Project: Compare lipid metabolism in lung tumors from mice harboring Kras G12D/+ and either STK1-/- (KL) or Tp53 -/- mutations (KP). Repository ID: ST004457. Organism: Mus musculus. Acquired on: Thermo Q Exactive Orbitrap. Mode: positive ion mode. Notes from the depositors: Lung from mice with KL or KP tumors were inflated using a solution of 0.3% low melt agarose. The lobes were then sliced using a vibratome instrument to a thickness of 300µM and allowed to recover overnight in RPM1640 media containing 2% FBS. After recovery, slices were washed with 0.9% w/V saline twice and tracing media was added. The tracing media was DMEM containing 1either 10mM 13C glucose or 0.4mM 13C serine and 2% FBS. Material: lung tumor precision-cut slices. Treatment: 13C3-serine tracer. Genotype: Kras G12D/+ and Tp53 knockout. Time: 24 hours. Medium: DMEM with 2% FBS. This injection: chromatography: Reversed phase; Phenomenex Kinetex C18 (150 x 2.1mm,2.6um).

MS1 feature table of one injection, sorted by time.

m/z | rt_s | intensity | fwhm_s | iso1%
731.521 | 658 | 1.1e6 | 4 | 53
1635.076 | 658 | 7.3e5 | 3 | -
690.506 | 658 | 3.4e6 | 11 | 43
753.544 | 658 | 3.1e6 | 9 | 44
749.532 | 658 | 1.6e6 | 5 | 53
828.559 | 658 | 1.5e6 | 5 | 49
705.553 | 658 | 1.5e6 | 5 | 44
811.530 | 659 | 4.3e6 | 8 | -
811.559 | 659 | 3.7e6 | 5 | 50
897.548 | 659 | 1.7e6 | 5 | 64
605.550 | 659 | 1.0e6 | 7 | -
1452.035 | 659 | 8.4e5 | 6 | -
1553.064 | 659 | 7.8e5 | 6 | 85
1040.673 | 659 | 6.9e5 | 6 | 82
914.574 | 659 | 3.5e6 | 5 | 51
637.519 | 659 | 3.2e6 | 6 | 47
787.559 | 659 | 2.5e6 | 6 | 68
770.533 | 659 | 1.3e6 | 6 | 44
798.598 | 659 | 1.2e6 | 6 | -
891.535 | 659 | 7.8e5 | 4 | -
813.538 | 660 | 2.0e6 | 12 | -
794.532 | 660 | 1.8e6 | 5 | 50
928.591 | 660 | 3.5e6 | 7 | 48
866.574 | 660 | 2.9e6 | 5 | 51
802.612 | 660 | 9.7e5 | 6 | -
1451.033 | 660 | 9.1e5 | 5 | -
697.570 | 660 | 6.9e5 | 6 | -
810.528 | 661 | 5.4e6 | 12 | -
1458.038 | 661 | 5.1e6 | 4 | 88
802.520 | 661 | 4.7e6 | 6 | 52
1356.006 | 661 | 3.7e6 | 4 | 81
793.581 | 661 | 3.3e6 | 7 | 76
1560.066 | 661 | 1.9e6 | 8 | 110
691.549 | 661 | 1.7e6 | 5 | -
689.542 | 661 | 1.7e6 | 6 | -
693.557 | 661 | 1.6e6 | 5 | 53
805.622 | 661 | 1.6e6 | 6 | -
690.546 | 661 | 1.4e6 | 6 | -
803.615 | 661 | 1.3e6 | 7 | 67
687.536 | 661 | 1.2e6 | 5 | -
807.629 | 661 | 1.2e6 | 6 | 56
685.530 | 661 | 9.8e5 | 6 | -
895.531 | 661 | 8.0e5 | 6 | 49
650.438 | 661 | 7.5e5 | 7 | -
589.519 | 661 | 8.2e6 | 7 | 39
700.488 | 661 | 5.8e6 | 5 | 39
849.548 | 661 | 2.7e6 | 5 | 53
797.595 | 661 | 2.7e6 | 6 | -
730.527 | 661 | 2.2e6 | 7 | -
792.579 | 661 | 2.1e6 | 7 | -
799.602 | 661 | 1.7e6 | 6 | 53
699.576 | 661 | 8.4e5 | 6 | 52
854.646 | 661 | 8.3e5 | 5 | -
561.524 | 662 | 1.7e6 | 5 | 39
686.532 | 662 | 1.2e6 | 5 | -
748.520 | 662 | 7.6e5 | 4 | -
688.539 | 662 | 1.2e6 | 6 | -
692.554 | 662 | 1.0e6 | 6 | -
612.592 | 663 | 3.2e6 | 23 | 52
1081.699 | 663 | 3.2e6 | 5 | 54
821.553 | 663 | 2.1e6 | 5 | -
862.579 | 663 | 1.9e6 | 4 | 52
837.642 | 663 | 1.4e6 | 5 | -
867.536 | 663 | 1.1e6 | 4 | -
820.549 | 663 | 8.0e5 | 5 | -
613.271 | 663 | 8.0e6 | 5 | 27
748.548 | 663 | 6.9e6 | 6 | 40
745.498 | 663 | 3.4e6 | 4 | 34
948.330 | 663 | 2.8e6 | 6 | 45
786.524 | 663 | 2.6e6 | 23 | -
696.474 | 663 | 2.5e6 | 5 | 53
1401.017 | 663 | 2.3e6 | 3 | 79
789.537 | 663 | 2.3e6 | 9 | -
775.548 | 663 | 1.8e6 | 6 | -
679.449 | 663 | 1.8e6 | 3 | -
947.524 | 663 | 1.3e6 | 5 | 64
1503.050 | 663 | 1.0e6 | 4 | 117
730.539 | 663 | 7.6e5 | 5 | -
772.548 | 664 | 1.8e6 | 7 | -
757.537 | 664 | 1.7e6 | 7 | 58
840.576 | 664 | 1.6e6 | 6 | -
1446.026 | 664 | 1.2e6 | 4 | 89
664.491 | 664 | 8.7e5 | 12 | -
1065.704 | 665 | 3.2e6 | 5 | 53
805.538 | 665 | 2.3e6 | 5 | -
972.734 | 665 | 1.6e6 | 5 | 53
823.547 | 665 | 1.3e6 | 5 | 43
1562.070 | 665 | 1.0e6 | 10 | -
554.287 | 665 | 9.3e5 | 5 | -
636.459 | 665 | 7.5e5 | 5 | -
793.548 | 665 | 3.8e6 | 5 | -
739.526 | 665 | 2.1e6 | 7 | -
649.401 | 665 | 1.4e6 | 5 | 60
832.568 | 665 | 1.0e6 | 3 | -
1674.089 | 665 | 9.3e5 | 3 | 90
895.569 | 665 | 8.3e5 | 5 | 65
776.580 | 666 | 4.4e6 | 7 | 48
960.532 | 666 | 3.6e6 | 4 | 80
776.522 | 666 | 2.8e6 | 4 | 38
536.277 | 666 | 1.5e6 | 5 | -
512.197 | 666 | 1.3e6 | 6 | -
779.589 | 666 | 9.8e5 | 6 | -
841.578 | 666 | 9.3e5 | 6 | -
657.234 | 666 | 6.7e6 | 6 | 27
709.609 | 666 | 1.6e6 | 6 | -
799.548 | 666 | 1.6e6 | 5 | 52
639.535 | 666 | 1.4e6 | 6 | 48
732.553 | 666 | 1.3e6 | 6 | 45
916.590 | 666 | 1.3e6 | 5 | -
802.559 | 666 | 1.1e6 | 5 | 47
761.532 | 666 | 9.5e5 | 4 | -
736.584 | 666 | 8.0e5 | 5 | -
1033.734 | 667 | 5.6e6 | 5 | 52
723.540 | 667 | 3.9e6 | 4 | 37
816.574 | 667 | 3.0e6 | 5 | 59
530.287 | 667 | 2.7e6 | 5 | 31
802.538 | 667 | 2.2e6 | 8 | 49
832.560 | 667 | 1.8e6 | 3 | 49
1263.830 | 667 | 1.7e6 | 5 | 75
790.539 | 667 | 1.6e6 | 5 | 51
740.525 | 667 | 1.5e6 | 8 | -
778.559 | 667 | 1.4e6 | 5 | 57
736.512 | 667 | 1.2e6 | 8 | 75
822.527 | 667 | 1.0e6 | 7 | 48
607.508 | 667 | 8.2e5 | 5 | -
899.563 | 667 | 7.8e5 | 4 | -
736.548 | 667 | 7.6e5 | 5 | -
635.539 | 667 | 7.1e5 | 4 | -
771.528 | 667 | 6.9e5 | 3 | -
871.569 | 667 | 8.2e6 | 5 | 55
512.277 | 667 | 4.5e6 | 4 | 27
753.525 | 667 | 4.1e6 | 12 | -
798.527 | 667 | 3.0e6 | 7 | -
583.508 | 667 | 2.4e6 | 5 | 40
707.541 | 667 | 7.9e5 | 2 | -
1032.727 | 667 | 7.5e5 | 6 | -
774.504 | 667 | 7.0e5 | 4 | -
611.539 | 668 | 7.2e6 | 5 | 38
954.605 | 668 | 9.7e5 | 7 | -
1006.667 | 668 | 8.8e5 | 5 | 63
1472.042 | 668 | 8.4e5 | 4 | 71
660.496 | 668 | 7.8e5 | 4 | -
520.509 | 668 | 7.3e5 | 8 | -
1024.677 | 668 | 8.2e6 | 5 | 58
659.512 | 668 | 2.7e6 | 6 | -
1229.772 | 668 | 2.4e6 | 6 | 82
1586.074 | 668 | 1.5e6 | 4 | 108
888.595 | 668 | 8.5e5 | 5 | -
1484.054 | 668 | 7.8e5 | 12 | -
1450.085 | 669 | 1.8e6 | 4 | 105
799.531 | 669 | 1.5e6 | 6 | 31
1529.065 | 669 | 1.4e6 | 5 | 99
1502.055 | 669 | 7.4e5 | 3 | -
715.510 | 669 | 7.1e5 | 5 | -
771.514 | 669 | 5.0e6 | 5 | 42
726.504 | 669 | 2.6e6 | 6 | 50
544.303 | 669 | 1.2e6 | 4 | -
1515.085 | 669 | 9.2e5 | 4 | 102
784.584 | 669 | 7.6e5 | 5 | -
1498.058 | 670 | 5.2e6 | 4 | 95
679.448 | 670 | 4.3e6 | 4 | 44
702.508 | 670 | 1.8e6 | 5 | -
660.515 | 670 | 1.1e6 | 5 | -
720.554 | 670 | 8.9e5 | 5 | -
1457.043 | 670 | 8.3e5 | 5 | -
897.621 | 670 | 2.1e6 | 4 | 38
1660.089 | 670 | 2.1e6 | 3 | 77
1555.079 | 670 | 1.5e6 | 6 | 104
714.505 | 670 | 1.3e6 | 17 | -
868.590 | 670 | 7.0e5 | 7 | -
708.552 | 671 | 4.1e6 | 5 | 39
746.533 | 671 | 1.9e6 | 6 | -
615.534 | 671 | 1.7e6 | 4 | 44
933.546 | 671 | 1.5e6 | 3 | 54
771.565 | 671 | 1.5e6 | 4 | -
1510.070 | 671 | 7.5e5 | 6 | 129
1453.048 | 671 | 5.4e6 | 5 | 92
1636.089 | 671 | 3.3e6 | 4 | 102
1408.037 | 671 | 1.6e6 | 5 | 77
1612.090 | 671 | 1.5e6 | 4 | 110
821.604 | 671 | 1.3e6 | 10 | -
817.592 | 671 | 8.0e5 | 6 | -
709.539 | 671 | 7.7e5 | 6 | -
761.551 | 671 | 7.3e5 | 4 | -
717.565 | 671 | 6.9e5 | 9 | -
721.585 | 672 | 7.5e6 | 5 | 48
677.559 | 672 | 5.2e6 | 4 | 37
929.817 | 672 | 4.1e6 | 20 | -
622.480 | 672 | 1.7e6 | 7 | 47
661.467 | 672 | 1.6e6 | 6 | -
1653.109 | 672 | 9.7e5 | 4 | 103
774.564 | 672 | 7.1e6 | 6 | 47
763.557 | 672 | 3.3e6 | 5 | 48
662.475 | 672 | 1.9e6 | 8 | -
698.556 | 672 | 1.6e6 | 7 | 35
819.597 | 672 | 1.4e6 | 9 | -
818.593 | 672 | 8.5e5 | 10 | -
899.779 | 672 | 8.3e5 | 26 | -
747.536 | 672 | 8.3e5 | 5 | -
680.545 | 672 | 7.3e5 | 5 | -
875.564 | 672 | 6.9e5 | 5 | -
854.554 | 673 | 5.3e6 | 16 | -
908.603 | 673 | 1.8e6 | 6 | -
760.547 | 673 | 1.7e6 | 5 | -
584.327 | 673 | 9.0e5 | 6 | -
587.540 | 673 | 7.9e5 | 8 | -
1767.148 | 673 | 1.6e6 | 6 | 110
1591.079 | 673 | 1.3e6 | 6 | 112
1480.067 | 673 | 9.5e5 | 7 | -
730.528 | 674 | 4.3e6 | 2 | -
1792.151 | 674 | 4.2e6 | 5 | 51
1650.087 | 674 | 1.9e6 | 9 | -
812.573 | 674 | 8.9e5 | 7 | -
1750.121 | 674 | 6.6e6 | 5 | 93
583.324 | 674 | 2.5e6 | 6 | -
862.785 | 674 | 1.7e6 | 37 | 59
764.506 | 674 | 9.1e5 | 15 | -
813.575 | 674 | 8.9e5 | 7 | -
909.607 | 674 | 7.5e5 | 4 | -
620.566 | 675 | 6.8e6 | 7 | 36
882.570 | 675 | 4.9e6 | 5 | 49
907.635 | 675 | 3.1e6 | 6 | 50
855.557 | 675 | 2.4e6 | 16 | -
603.293 | 675 | 2.2e6 | 6 | -
1727.117 | 675 | 1.6e6 | 8 | -
645.545 | 675 | 1.0e6 | 6 | -
1769.155 | 675 | 8.2e5 | 6 | -
897.773 | 676 | 8.2e6 | 26 | -
1791.148 | 676 | 4.1e6 | 5 | -
809.604 | 676 | 3.7e6 | 5 | 51
852.553 | 676 | 1.8e6 | 5 | 54
788.508 | 676 | 1.3e6 | 3 | -
890.799 | 676 | 1.1e6 | 25 | -
686.511 | 676 | 8.9e5 | 7 | -
805.575 | 676 | 1.8e6 | 8 | -
827.663 | 676 | 1.5e6 | 6 | 51
1663.107 | 676 | 1.0e6 | 7 | -
858.754 | 676 | 1.0e6 | 4 | -
513.537 | 676 | 7.2e5 | 4 | -
909.545 | 677 | 5.4e6 | 9 | 58
675.589 | 677 | 5.3e6 | 5 | 42
951.820 | 677 | 2.1e6 | 20 | -
822.563 | 677 | 1.6e6 | 5 | -
865.795 | 677 | 1.4e6 | 28 | 79
885.579 | 677 | 1.3e6 | 5 | -
1651.092 | 677 | 1.3e6 | 10 | -
930.821 | 677 | 1.1e6 | 12 | -
1728.122 | 677 | 8.5e5 | 11 | -
692.593 | 677 | 8.4e5 | 4 | -
734.569 | 677 | 3.4e6 | 9 | 49
1723.100 | 677 | 2.0e6 | 5 | 131
1649.085 | 677 | 1.8e6 | 12 | -
718.582 | 677 | 1.4e6 | 6 | -
826.727 | 677 | 1.4e6 | 24 | 75
663.478 | 677 | 7.0e5 | 8 | -
799.585 | 678 | 1.5e6 | 6 | -
802.595 | 678 | 1.4e6 | 11 | -
565.518 | 678 | 1.4e6 | 7 | -
1261.814 | 678 | 1.2e6 | 6 | 63
796.585 | 678 | 1.0e6 | 7 | -
925.516 | 678 | 7.1e5 | 6 | -
828.553 | 678 | 5.4e6 | 5 | 56
1699.101 | 678 | 4.9e6 | 6 | 109
1675.102 | 678 | 2.8e6 | 4 | 101
887.005 | 678 | 1.4e6 | 7 | 60
797.564 | 678 | 8.7e5 | 4 | -
840.575 | 679 | 4.2e6 | 5 | 51
727.575 | 679 | 3.0e6 | 4 | -
856.569 | 679 | 2.9e6 | 10 | 59
856.774 | 679 | 2.0e6 | 5 | -
844.615 | 679 | 1.6e6 | 5 | 60
823.548 | 679 | 1.6e6 | 5 | 65
649.401 | 679 | 1.3e6 | 5 | 46
813.976 | 679 | 1.3e6 | 9 | 131
686.476 | 679 | 1.0e6 | 5 | -
1479.063 | 679 | 1.0e6 | 8 | -
1773.004 | 679 | 9.7e5 | 4 | 113
1604.093 | 679 | 9.6e5 | 7 | 57
823.568 | 679 | 8.1e5 | 10 | -
742.537 | 679 | 3.2e6 | 17 | -
898.777 | 679 | 2.8e6 | 26 | -
835.579 | 679 | 2.0e6 | 5 | -
873.622 | 679 | 1.7e6 | 6 | 54
820.548 | 679 | 1.2e6 | 6 | -
520.508 | 679 | 1.0e6 | 4 | 48
1629.096 | 679 | 7.9e5 | 6 | -
1611.087 | 679 | 7.4e5 | 5 | -
810.526 | 680 | 1.7e6 | 10 | -
856.594 | 680 | 1.6e6 | 5 | 48
1652.096 | 680 | 1.4e6 | 12 | -
1626.946 | 680 | 8.0e5 | 9 | 101
837.575 | 680 | 2.4e6 | 5 | 39
1026.694 | 680 | 1.5e6 | 5 | 48
637.499 | 680 | 8.4e5 | 6 | -
688.528 | 680 | 7.4e5 | 11 | -
858.525 | 680 | 7.2e5 | 8 | -
799.548 | 681 | 6.3e6 | 6 | 50
1624.080 | 681 | 1.7e6 | 7 | 125
1600.080 | 681 | 1.2e6 | 5 | 107
1648.079 | 681 | 1.0e6 | 5 | -
797.530 | 681 | 9.9e5 | 6 | -
851.563 | 681 | 9.5e5 | 11 | -
1422.053 | 681 | 8.7e5 | 4 | 98
970.718 | 681 | 8.6e5 | 9 | -
821.552 | 681 | 8.1e5 | 6 | -
913.580 | 681 | 6.6e6 | 6 | 54
662.511 | 681 | 4.8e6 | 6 | 43
736.491 | 681 | 2.7e6 | 4 | 47
776.521 | 681 | 1.7e6 | 6 | 35
1508.068 | 681 | 1.6e6 | 4 | 81
1529.080 | 681 | 1.3e6 | 5 | 103
1587.086 | 681 | 1.2e6 | 5 | 109
786.507 | 681 | 8.3e5 | 7 | -
834.525 | 682 | 2.5e6 | 10 | 63
794.581 | 682 | 2.0e6 | 13 | -
1505.079 | 682 | 1.6e6 | 5 | 89
1526.080 | 682 | 1.1e6 | 5 | 71
1458.054 | 682 | 7.9e5 | 5 | 113
800.583 | 682 | 7.1e5 | 10 | -
813.573 | 682 | 8.0e6 | 5 | 44
796.548 | 682 | 4.8e6 | 6 | 55
1484.069 | 682 | 4.0e6 | 5 | 118
1434.052 | 682 | 1.5e6 | 7 | 100
1542.074 | 682 | 1.1e6 | 7 | 104
773.553 | 682 | 1.0e6 | 7 | -
1626.088 | 683 | 1.5e6 | 8 | 97
694.480 | 683 | 1.1e6 | 6 | -
1617.097 | 683 | 8.2e5 | 6 | 90
752.519 | 683 | 5.9e6 | 8 | 45
789.574 | 683 | 2.7e6 | 4 | 40
712.491 | 684 | 7.6e6 | 5 | 44
715.575 | 684 | 7.0e6 | 6 | 40
591.534 | 684 | 7.0e6 | 6 | 43
512.197 | 684 | 2.9e6 | 7 | 30
772.547 | 684 | 2.0e6 | 5 | -
736.585 | 684 | 1.9e6 | 5 | 38
914.611 | 684 | 1.1e6 | 4 | 74
923.638 | 684 | 8.7e5 | 7 | 68
1541.108 | 684 | 8.0e5 | 4 | -
768.580 | 684 | 2.3e6 | 5 | 46
1281.841 | 684 | 1.3e6 | 6 | 69
887.789 | 684 | 1.3e6 | 19 | -
827.593 | 684 | 1.1e6 | 3 | -
850.559 | 684 | 1.1e6 | 10 | -
763.548 | 684 | 1.1e6 | 5 | -
786.563 | 684 | 9.2e5 | 7 | -
801.563 | 684 | 8.0e5 | 4 | -
785.606 | 685 | 4.4e6 | 4 | -
897.019 | 685 | 1.4e6 | 3 | 121
823.989 | 685 | 1.4e6 | 4 | 82
531.462 | 685 | 1.0e6 | 8 | -
826.595 | 685 | 1.0e6 | 21 | -
766.594 | 685 | 7.1e5 | 4 | -
761.587 | 685 | 1.2e6 | 3 | -
974.817 | 685 | 9.7e5 | 25 | 84
698.557 | 685 | 7.6e5 | 5 | -
781.575 | 686 | 3.9e6 | 4 | 32
760.584 | 686 | 1.6e6 | 5 | -
886.786 | 686 | 1.5e6 | 19 | -
738.542 | 686 | 1.5e6 | 6 | 45
977.827 | 686 | 7.5e5 | 5 | -
746.533 | 687 | 8.2e6 | 7 | 42
784.585 | 687 | 5.9e6 | 5 | 53
551.503 | 687 | 4.0e6 | 8 | -
823.619 | 687 | 4.0e6 | 5 | 45
907.637 | 687 | 3.9e6 | 5 | 52
821.613 | 687 | 3.0e6 | 6 | 69
745.585 | 687 | 2.1e6 | 6 | 54
889.795 | 687 | 1.9e6 | 24 | -
786.610 | 687 | 1.7e6 | 6 | -
842.590 | 687 | 1.6e6 | 4 | 45
534.488 | 687 | 1.5e6 | 5 | -
835.659 | 687 | 1.4e6 | 6 | -
1535.088 | 687 | 1.4e6 | 5 | -
831.645 | 687 | 1.3e6 | 11 | 82
946.785 | 687 | 1.2e6 | 5 | -
825.693 | 687 | 1.1e6 | 5 | 47
772.513 | 687 | 9.0e5 | 5 | -
547.472 | 687 | 7.5e5 | 9 | -
740.521 | 687 | 2.5e6 | 6 | -
835.621 | 687 | 2.2e6 | 4 | 45
819.607 | 687 | 2.1e6 | 5 | -
666.507 | 687 | 2.1e6 | 9 | 43
564.429 | 687 | 2.0e6 | 4 | 27
827.632 | 687 | 1.8e6 | 4 | 38
1255.787 | 687 | 1.5e6 | 5 | 73
516.426 | 687 | 1.4e6 | 4 | -
617.550 | 687 | 1.2e6 | 6 | 37
815.592 | 687 | 1.1e6 | 4 | -
805.606 | 687 | 1.1e6 | 4 | 62
837.666 | 687 | 1.0e6 | 5 | -
826.535 | 687 | 9.7e5 | 5 | -
857.778 | 687 | 9.4e5 | 8 | -
741.543 | 687 | 8.8e5 | 6 | -
767.525 | 687 | 7.3e5 | 3 | -
859.757 | 687 | 7.0e5 | 19 | -
856.591 | 688 | 1.7e6 | 5 | 47
817.599 | 688 | 1.2e6 | 5 | -
747.563 | 688 | 1.1e6 | 2 | -
919.609 | 688 | 8.2e5 | 8 | -
